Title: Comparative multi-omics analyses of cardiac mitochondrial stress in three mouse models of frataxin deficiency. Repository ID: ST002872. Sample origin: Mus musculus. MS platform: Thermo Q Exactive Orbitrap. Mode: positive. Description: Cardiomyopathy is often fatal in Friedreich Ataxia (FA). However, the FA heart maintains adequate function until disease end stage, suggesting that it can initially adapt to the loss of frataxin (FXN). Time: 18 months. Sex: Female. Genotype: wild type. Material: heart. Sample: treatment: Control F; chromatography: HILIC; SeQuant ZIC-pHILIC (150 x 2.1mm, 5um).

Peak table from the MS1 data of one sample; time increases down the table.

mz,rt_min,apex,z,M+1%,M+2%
248.035,10.81,8.4e4,-,-,-
241.155,10.81,7.3e4,-,-,-
186.087,10.81,7.0e4,-,-,-
164.082,10.83,1.6e5,-,-,-
524.058,10.83,1.3e5,-,-,-
329.193,10.83,1.2e5,-,-,-
122.077,10.83,1.1e5,-,-,-
124.052,10.83,1.0e5,-,-,-
134.058,10.83,9.9e4,-,-,-
367.121,10.83,9.8e4,-,-,-
252.144,10.83,9.1e4,-,-,-
111.092,10.83,7.2e4,-,-,-
210.076,10.83,7.0e4,-,-,-
141.102,10.83,6.9e4,-,-,-
745.598,10.83,6.1e4,-,-,-
831.152,10.83,5.6e4,-,-,-
209.092,10.83,4.5e4,-,-,-
87.055,10.85,4.5e5,-,-,-
73.901,10.85,2.9e5,-,-,-
428.037,10.85,1.6e5,-,-,-
371.550,10.85,1.3e5,2,51,-
149.023,10.85,1.0e5,-,-,-
288.119,10.85,1.0e5,-,-,-
74.024,10.85,8.5e4,-,-,-
166.027,10.85,7.0e4,-,-,-
364.117,10.85,6.5e4,-,-,-
216.087,10.85,5.6e4,-,-,-
101.060,10.85,5.2e4,-,-,-
215.103,10.85,4.1e4,-,-,-
542.069,10.87,5.1e5,1,18,-
266.123,10.87,4.8e5,1,14,-
161.128,10.87,4.6e5,-,-,-
233.113,10.87,3.0e5,-,-,-
230.096,10.87,2.0e5,-,-,-
278.045,10.87,1.4e5,-,-,-
239.139,10.87,1.4e5,-,-,-
675.102,10.87,1.2e5,2,67,-
683.090,10.87,1.2e5,2,57,-
157.074,10.87,9.7e4,-,-,-
77.036,10.87,9.4e4,-,-,-
146.118,10.87,9.3e4,-,-,-
133.066,10.87,9.2e4,-,-,-
320.128,10.87,9.2e4,-,-,-
175.108,10.87,8.9e4,-,-,-
368.156,10.87,8.7e4,-,-,-
995.671,10.87,8.6e4,-,-,-
185.092,10.87,7.9e4,-,-,-
165.066,10.87,7.0e4,-,-,-
351.535,10.87,6.5e4,-,-,-
724.083,10.87,6.3e4,-,-,-
345.078,10.87,6.3e4,-,-,-
136.039,10.87,5.3e4,-,-,-
170.081,10.87,5.1e4,-,-,-
276.066,10.89,3.6e5,-,-,-
231.097,10.89,2.9e5,-,-,-
115.095,10.89,1.6e5,-,-,-
170.092,10.89,1.3e5,-,-,-
122.086,10.89,1.2e5,-,-,-
401.214,10.89,1.2e5,-,-,-
132.082,10.89,9.6e4,-,-,-
180.087,10.89,9.6e4,-,-,-
346.161,10.89,9.4e4,-,-,-
213.094,10.89,8.2e4,-,-,-
210.097,10.89,8.0e4,-,-,-
338.156,10.89,6.4e4,-,-,-
188.128,10.89,6.3e4,-,-,-
199.108,10.89,5.1e4,-,-,-
155.042,10.89,5.0e4,-,-,-
215.139,10.89,4.7e4,-,-,-
228.111,10.89,4.4e4,-,-,-
148.060,10.91,4.4e5,-,-,-
163.071,10.91,2.1e5,-,-,-
204.134,10.91,1.8e5,-,-,-
879.172,10.91,1.8e5,-,-,-
323.145,10.91,1.8e5,-,-,-
320.091,10.91,1.8e5,-,-,-
246.156,10.91,1.5e5,-,-,-
210.087,10.91,1.5e5,-,-,-
190.050,10.91,1.2e5,-,-,-
302.135,10.91,1.0e5,-,-,-
195.088,10.91,1.0e5,-,-,-
166.050,10.91,1.0e5,-,-,-
123.050,10.91,1.0e5,-,-,-
194.102,10.91,8.3e4,-,-,-
329.147,10.91,8.2e4,-,-,-
279.159,10.91,8.0e4,-,-,-
172.072,10.91,7.3e4,-,-,-
244.166,10.91,6.6e4,-,-,-
207.159,10.91,6.5e4,-,-,-
270.148,10.91,5.5e4,-,-,-
136.051,10.91,4.6e4,-,-,-
150.076,10.93,3.3e5,-,-,-
272.172,10.93,2.7e5,-,-,-
238.045,10.93,2.1e5,-,-,-
359.192,10.93,2.0e5,-,-,-
175.119,10.93,1.4e5,-,-,-
298.097,10.93,1.4e5,-,-,-
164.128,10.93,1.3e5,-,-,-
124.052,10.93,1.1e5,-,-,-
213.050,10.93,1.1e5,-,-,-
235.050,10.93,1.0e5,-,-,-
365.105,10.93,9.1e4,-,-,-
189.087,10.93,7.9e4,-,-,-
331.111,10.93,7.2e4,-,-,-
112.087,10.93,7.1e4,-,-,-
435.161,10.93,6.4e4,-,-,-
284.080,10.93,6.0e4,-,-,-
156.070,10.93,5.7e4,-,-,-
228.123,10.93,5.4e4,-,-,-
269.115,10.95,4.4e5,2,35,-
333.169,10.95,2.1e5,-,-,-
250.093,10.95,2.0e5,-,-,-
469.071,10.95,1.7e5,-,-,-
315.239,10.95,1.6e5,-,-,-
237.054,10.95,8.7e4,-,-,-
210.112,10.95,7.8e4,-,-,-
159.169,10.95,6.5e4,-,-,-
611.184,10.95,5.9e4,-,-,-
373.172,10.95,5.7e4,-,-,-
133.105,10.95,5.2e4,-,-,-
637.135,10.97,1.3e5,-,-,-
230.140,10.97,1.1e5,-,-,-
123.078,10.97,7.8e4,-,-,-
332.146,10.97,5.5e4,-,-,-
563.127,10.99,2.5e5,-,-,-
164.092,10.99,1.9e5,-,-,-
198.085,10.99,1.5e5,-,-,-
130.098,10.99,1.1e5,-,-,-
186.185,10.99,9.4e4,-,-,-
688.114,10.99,8.4e4,-,-,-
362.102,10.99,7.3e4,-,-,-
155.118,10.99,6.7e4,-,-,-
262.142,10.99,6.3e4,-,-,-
154.086,10.99,4.8e4,-,-,-
176.111,11.01,3.6e5,-,-,-
124.087,11.01,3.2e5,-,-,-
717.115,11.01,2.2e5,1,29,-
351.199,11.01,1.5e5,-,-,-
70.065,11.01,1.3e5,-,-,-
359.156,11.01,9.7e4,-,-,-
164.074,11.01,7.3e4,-,-,-
252.181,11.01,5.8e4,-,-,-
246.145,11.01,5.7e4,-,-,-
159.100,11.01,4.0e4,-,-,-
114.055,11.03,2.5e5,-,-,-
261.139,11.03,1.6e5,-,-,-
141.066,11.03,1.6e5,-,-,-
333.569,11.03,1.6e5,-,-,-
252.108,11.03,1.4e5,-,-,-
88.039,11.03,1.4e5,-,-,-
233.175,11.03,5.9e4,-,-,-
117.074,11.03,5.5e4,-,-,-
153.138,11.03,5.3e4,-,-,-
115.087,11.05,3.5e5,-,-,-
275.124,11.05,1.5e5,-,-,-
133.097,11.05,1.5e5,-,-,-
541.148,11.05,1.3e5,-,-,-
98.984,11.05,1.2e5,-,-,-
158.093,11.05,1.2e5,-,-,-
160.073,11.05,1.1e5,-,-,-
348.137,11.05,6.9e4,-,-,-
733.080,11.05,6.2e4,-,-,-
347.898,11.05,5.1e4,-,-,-
523.166,11.07,2.5e5,-,-,-
220.081,11.07,1.3e5,-,-,-
427.045,11.07,1.1e5,-,-,-
74.012,11.07,8.7e4,-,-,-
457.168,11.07,6.4e4,-,-,-
834.238,11.07,6.3e4,-,-,-
137.059,11.09,1.6e5,-,-,-
389.345,11.09,1.5e5,-,-,-
176.109,11.11,2.6e5,-,-,-
74.013,11.11,2.5e5,-,-,-
77.347,11.11,7.2e4,-,-,-
251.070,11.13,4.4e5,-,-,-
97.028,11.13,4.2e5,-,-,-
77.236,11.13,3.4e5,-,-,-
184.062,11.13,3.2e5,-,-,-
87.016,11.13,3.1e5,-,-,-
294.227,11.13,2.0e5,-,-,-
97.026,11.13,1.3e5,-,-,-
77.234,11.13,1.3e5,-,-,-
392.287,11.13,1.1e5,-,-,-
119.035,11.13,9.5e4,-,-,-
191.128,11.13,8.0e4,-,-,-
179.128,11.13,7.8e4,-,-,-
114.074,11.13,5.0e4,-,-,-
74.125,11.13,5.0e4,-,-,-
635.137,11.15,1.6e5,-,-,-
761.219,11.15,1.1e5,-,-,-
237.170,11.15,1.1e5,-,-,-
294.206,11.15,9.4e4,-,-,-
217.107,11.15,8.3e4,-,-,-
111.092,11.15,7.8e4,-,-,-
310.222,11.15,7.1e4,-,-,-
308.279,11.15,7.0e4,-,-,-
208.154,11.15,3.9e4,-,-,-
125.000,11.17,3.6e5,-,-,-
98.984,11.17,2.2e5,-,-,-
238.092,11.17,1.8e5,-,-,-
